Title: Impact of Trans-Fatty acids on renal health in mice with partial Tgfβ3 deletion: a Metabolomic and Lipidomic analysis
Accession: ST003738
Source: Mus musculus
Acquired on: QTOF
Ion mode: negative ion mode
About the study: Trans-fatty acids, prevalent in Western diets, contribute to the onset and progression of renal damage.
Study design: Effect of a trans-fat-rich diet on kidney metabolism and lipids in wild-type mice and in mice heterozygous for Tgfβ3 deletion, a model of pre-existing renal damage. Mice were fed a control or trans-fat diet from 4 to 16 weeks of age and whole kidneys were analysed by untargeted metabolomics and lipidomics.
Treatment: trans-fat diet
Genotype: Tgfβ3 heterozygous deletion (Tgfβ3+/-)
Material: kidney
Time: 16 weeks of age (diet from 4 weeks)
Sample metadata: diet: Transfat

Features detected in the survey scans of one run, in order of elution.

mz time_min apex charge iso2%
219.951 26.75 1.8e3 - -
116.986 26.75 1.3e3 - -
256.892 26.75 1.0e3 - -
411.880 26.75 9.9e2 - -
256.933 26.75 9.7e2 - -
276.896 26.75 9.5e2 - -
392.881 26.77 1.1e3 - -
510.981 26.77 9.9e2 - -
122.931 26.78 2.2e3 - -
100.953 26.80 3.7e3 - -
131.968 26.80 9.5e2 - -
439.889 26.82 1.3e3 - -
354.980 26.82 9.8e2 - -
443.830 26.83 2.7e3 - -
426.969 26.83 2.0e3 - -
792.951 26.83 1.2e3 - -
243.890 26.83 9.7e2 - -
165.041 26.85 1.3e3 - -
900.948 26.85 1.3e3 - -
416.847 26.85 1.2e3 - -
674.956 26.85 1.1e3 - -
374.987 26.85 1.0e3 - -
278.908 26.85 9.7e2 - -
188.933 26.87 2.1e3 - -
305.867 26.87 1.4e3 - -
233.946 26.87 1.1e3 - -
188.947 26.88 2.1e3 - -
342.850 26.88 1.3e3 - -
304.983 26.88 1.2e3 - -
178.951 26.92 1.5e3 - -
376.927 26.92 1.2e3 - -
148.948 26.92 1.1e3 - -
116.986 26.93 1.3e3 - -
178.911 26.95 1.3e3 - -
876.952 26.95 1.0e3 - -
604.800 26.95 9.5e2 - -
624.964 26.95 9.5e2 - -
305.914 26.98 1.0e3 - -
164.836 27.00 1.0e3 - -
219.951 27.02 1.6e3 - -
